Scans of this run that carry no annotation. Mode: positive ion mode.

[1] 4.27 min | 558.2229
427.1267 <999>
558.2305 <96>

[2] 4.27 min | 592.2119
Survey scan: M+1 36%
45.9605 <56>
69.0084 <56>
71.0477 <56>
146.9825 <56>
158.9067 <56>
182.8782 <56>
259.9074 <56>
261.7754 <56>
379.0980 <56>
425.7888 <56>
427.1267 <506>
444.1033 <56>
445.1346 <56>
459.3573 <112>
461.1150 <999>
470.2008 <56>
472.1959 <56>
474.2259 <56>
479.1291 <112>
484.7875 <56>
491.2544 <56>
493.1251 <56>
526.7027 <56>
527.1705 <56>
537.4000 <56>
540.1892 <56>
558.2239 <56>
592.2094 <223>

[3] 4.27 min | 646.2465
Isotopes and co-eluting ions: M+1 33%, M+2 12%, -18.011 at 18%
454.2330 <68>
455.2310 <68>
461.1301 <68>
515.1459 <999>
586.1271 <68>
616.2135 <68>
646.2381 <102>

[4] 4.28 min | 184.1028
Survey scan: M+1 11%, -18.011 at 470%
67.0553 <57>
83.0002 <999>
85.0005 <46>
98.9874 <46>
101.0125 <348>
101.9540 <83>
111.0070 <544>
124.0843 <57>
125.0018 <79>

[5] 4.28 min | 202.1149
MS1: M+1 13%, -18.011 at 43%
43.0175 <56>
67.0541 <75>
70.0314 <56>
91.0571 <176>
95.0494 <75>
98.0277 <94>
98.9762 <75>
100.9843 <94>
102.9726 <146>
111.0070 <56>
117.0589 <75>
118.0692 <711>
119.0777 <924>
120.0658 <56>
124.0796 <56>
139.0157 <56>
142.0914 <75>
143.0092 <56>
156.0426 <999>

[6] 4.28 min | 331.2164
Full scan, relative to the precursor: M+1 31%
56.9641 <73>
72.9616 <109>
86.0976 <109>
98.9762 <615>
104.1123 <73>
108.0142 <73>
116.0046 <73>
124.0138 <36>
125.0505 <36>
129.0709 <36>
132.1078 <36>
140.0449 <109>
153.0273 <109>
156.0444 <73>
158.0822 <73>
170.0565 <643>
179.0612 <73>
188.0630 <73>
200.0826 <109>
202.1673 <109>
212.0629 <73>
213.0505 <109>
230.0776 <669>
232.1864 <73>
252.1674 <73>
255.9036 <73>
313.2011 <73>
331.2163 <999>

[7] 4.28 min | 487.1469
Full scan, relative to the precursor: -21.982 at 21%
170.0547 <40>
268.0174 <40>
308.0171 <40>
325.0454 <101>
328.0523 <40>
329.0586 <81>
331.2265 <40>
356.0448 <117>
361.1091 <60>
369.1249 <40>
371.4235 <40>
375.1271 <40>
379.0925 <137>
386.0442 <40>
397.1291 <40>
405.1397 <40>
409.1154 <40>
427.1296 <999>
440.2999 <40>
445.1257 <40>
468.9948 <40>

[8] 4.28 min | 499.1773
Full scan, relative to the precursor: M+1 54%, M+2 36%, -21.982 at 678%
120.0843 <214>
131.9528 <214>
154.1419 <107>
155.8829 <107>
160.0496 <107>
160.9773 <107>
163.0326 <107>
175.0854 <107>
175.2119 <107>
176.0257 <107>
179.0198 <107>
185.1010 <107>
189.8615 <107>
261.1187 <214>
357.1143 <214>
368.0429 <214>
369.0925 <320>
372.9608 <320>
383.3346 <214>
385.1942 <214>
427.1296 <320>
433.1748 <214>
439.0327 <214>
451.1562 <320>
463.1452 <214>
481.1584 <640>
487.2133 <214>
499.1761 <999>

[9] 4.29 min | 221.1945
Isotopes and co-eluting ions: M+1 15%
104.1110 <999>

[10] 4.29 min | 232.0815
60.0817 <96>
85.0304 <712>
98.9763 <91>
100.9787 <58>
104.1095 <999>

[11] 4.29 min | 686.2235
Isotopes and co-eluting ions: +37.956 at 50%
85.0330 <500>
91.0652 <500>
231.0466 <500>
271.3294 <500>
300.7964 <500>
341.0253 <500>
343.0422 <500>
355.0673 <500>
356.0822 <500>
357.0827 <761>
369.4115 <262>
372.2151 <262>
372.8526 <262>
374.4636 <262>
429.1103 <500>
430.1152 <500>
431.0980 <999>
459.4420 <500>
487.1425 <500>
560.2018 <500>
560.8340 <500>
564.0836 <500>
582.1705 <500>
589.7056 <500>
599.1625 <500>
628.1995 <761>
636.4052 <500>
649.3864 <500>

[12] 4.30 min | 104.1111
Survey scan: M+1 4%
44.0524 <284>
45.0373 <288>
58.0683 <676>
59.0761 <57>
60.0839 <999>
104.1124 <91>

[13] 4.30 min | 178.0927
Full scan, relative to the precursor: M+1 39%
45.0344 <56>
58.0662 <559>
59.0751 <73>
60.0828 <999>
104.1081 <166>
178.0942 <86>

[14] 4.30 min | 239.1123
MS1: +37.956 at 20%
91.0559 <123>
98.9777 <999>
119.0533 <97>
136.0787 <222>

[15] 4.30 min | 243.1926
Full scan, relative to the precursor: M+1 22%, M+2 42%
60.0806 <53>
98.9777 <71>
104.1095 <999>

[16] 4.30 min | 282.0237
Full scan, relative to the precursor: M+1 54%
73.0674 <66>
98.9791 <999>
104.1095 <737>
105.1157 <66>
112.0118 <66>
138.0267 <98>
156.0042 <66>
162.1332 <66>
240.9929 <413>
270.0623 <66>

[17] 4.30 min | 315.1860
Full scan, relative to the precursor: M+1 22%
98.9791 <80>
104.1095 <999>
256.9773 <51>

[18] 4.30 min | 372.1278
60.0904 <200>
73.0302 <200>
87.0326 <200>
98.9805 <400>
102.0605 <200>
104.1095 <799>
111.0515 <200>
112.0103 <200>
129.0583 <400>
156.0042 <599>
170.0567 <200>
180.9752 <200>
182.9867 <200>
184.9864 <200>
196.9266 <200>
198.9830 <999>
213.8659 <200>
214.9607 <400>
232.9474 <200>
241.0103 <400>
243.1181 <400>
247.0255 <400>
248.7425 <200>
257.9966 <200>
271.0563 <400>
287.1112 <400>
312.0832 <799>
331.0606 <400>

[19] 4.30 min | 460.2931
74.0606 <250>
84.0483 <250>
86.0937 <250>
89.9462 <250>
111.9672 <250>
113.0105 <250>
134.9809 <250>
147.0764 <250>
152.0103 <250>
170.0310 <250>
176.0632 <500>
185.1852 <250>
194.0969 <250>
198.9751 <250>
200.0370 <250>
204.2571 <250>
204.9526 <250>
213.1656 <500>
242.7348 <500>
248.1311 <999>
260.9645 <500>
286.0335 <500>
328.0603 <500>
340.0735 <500>
357.1119 <500>
394.0798 <500>
400.1374 <749>
419.1282 <500>

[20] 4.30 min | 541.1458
40.0571 <200>
48.9714 <171>
56.0556 <171>
139.9519 <200>
161.1076 <200>
221.1970 <200>
229.0259 <200>
248.1377 <400>
256.9841 <400>
284.0547 <200>
302.9109 <200>
312.3489 <200>
328.0577 <200>
363.0937 <171>
366.0804 <200>
399.1260 <200>
400.1234 <200>
408.2350 <171>
409.3289 <200>
428.0948 <200>
440.0378 <200>
444.0475 <200>
451.0491 <200>
456.1644 <400>
464.6864 <200>
481.1342 <599>
521.6676 <200>
541.1439 <999>

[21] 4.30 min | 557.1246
96.0977 <500>
104.0923 <500>
109.1478 <500>
151.9462 <500>
179.1592 <500>
195.9260 <500>
224.9985 <500>
286.0335 <500>
288.0479 <500>
371.8546 <500>
375.0539 <500>
386.1964 <500>
398.0739 <500>
399.1288 <500>
402.9056 <500>
403.1652 <500>
411.0481 <500>
414.9753 <999>
420.6862 <500>
426.1053 <500>
429.9957 <500>
439.1068 <500>
443.8313 <500>
444.0238 <500>
453.0989 <500>
456.0294 <999>
458.0002 <500>
471.8788 <500>

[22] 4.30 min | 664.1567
103.0140 <500>
106.0066 <500>
136.0672 <500>
143.0261 <500>
144.1072 <500>
190.8778 <500>
193.8718 <500>
202.8395 <500>
232.0945 <500>
250.7792 <500>
293.9983 <500>
317.1184 <500>
329.7603 <500>
334.8044 <500>
345.0938 <500>
366.0159 <500>
373.8845 <500>
428.0716 <999>
434.8235 <500>
459.0324 <500>
470.4877 <500>
484.5558 <500>
495.8350 <500>
496.0165 <500>
512.4991 <500>
557.1424 <999>
620.1835 <999>
634.7364 <999>

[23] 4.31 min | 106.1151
41.0370 <81>
43.0581 <69>
44.0542 <161>
44.9260 <81>
45.0608 <161>
46.0645 <81>
47.0435 <81>
49.0344 <81>
55.8989 <69>
56.0524 <69>
57.0713 <81>
58.0662 <322>
59.0707 <242>
60.0838 <999>
61.0880 <242>
62.0906 <81>
62.8849 <69>
65.0723 <69>
66.0293 <69>
67.0426 <69>
67.9223 <69>
68.0243 <69>
71.0524 <69>
71.8984 <69>
73.9771 <69>
74.9449 <69>
79.0548 <161>
106.1180 <161>

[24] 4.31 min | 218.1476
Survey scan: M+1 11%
85.0316 <999>

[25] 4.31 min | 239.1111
57.0331 <43>
85.0303 <999>
98.9790 <259>
136.0786 <88>

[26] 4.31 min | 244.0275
56.0524 <103>
60.0871 <52>
61.0902 <52>
67.0277 <52>
81.0730 <52>
83.0015 <207>
85.0290 <52>
91.0544 <52>
98.9748 <207>
101.0097 <301>
101.9540 <103>
104.1123 <999>
105.1142 <652>
111.0040 <103>
111.9998 <52>
112.9253 <155>
114.9444 <52>
120.8865 <52>
124.0295 <207>
136.0753 <52>
140.9228 <103>
143.0176 <103>
154.0739 <52>
158.0151 <52>
158.9297 <52>
161.0700 <103>
166.8009 <52>
176.9182 <52>

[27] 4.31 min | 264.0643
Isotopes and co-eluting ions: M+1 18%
54.9854 <49>
56.9673 <246>
67.9826 <999>
72.9629 <98>
77.8722 <49>
81.9994 <285>
83.9787 <98>
98.9748 <502>
101.0634 <49>
102.9711 <246>
104.1094 <98>
105.1070 <98>
115.0755 <49>
116.0000 <98>
133.0026 <49>
137.9820 <49>
144.9738 <49>
147.0200 <435>
148.9982 <49>
149.9983 <49>
158.0310 <147>
160.0514 <197>
172.0139 <98>
174.0308 <197>
176.0425 <393>
186.0256 <517>
190.0281 <284>
204.0380 <525>

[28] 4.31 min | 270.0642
104.1094 <999>

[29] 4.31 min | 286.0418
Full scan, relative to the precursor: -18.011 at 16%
44.0505 <166>
56.9694 <83>
67.9826 <249>
72.9617 <166>
86.0976 <166>
95.0836 <83>
98.9762 <166>
102.9697 <83>
104.1094 <548>
112.9193 <249>
119.0731 <83>
125.0521 <83>
132.1046 <83>
133.9508 <83>
147.0183 <249>
154.9351 <999>
156.9604 <166>
160.0479 <166>
172.9460 <332>
174.0326 <166>
176.0463 <249>
184.9519 <249>
186.0314 <166>
190.0301 <166>
204.0400 <859>
240.1121 <166>
241.0036 <166>
268.0244 <249>

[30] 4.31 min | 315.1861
60.0806 <44>
98.9776 <101>
104.1080 <999>
154.9386 <44>
256.9726 <59>

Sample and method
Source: Homo sapiens
Acquired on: ABI Sciex 6600 TripleTOF
Material: breast cancer cells
Strain: MCF-7
Genotype: YEATS5 knockdown
Sample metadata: sample source: MCF-7 cell; chromatography: Reversed phase; ACQUITY UPLC BEH Amide (100 x 2.1mm,1.7um)
Project: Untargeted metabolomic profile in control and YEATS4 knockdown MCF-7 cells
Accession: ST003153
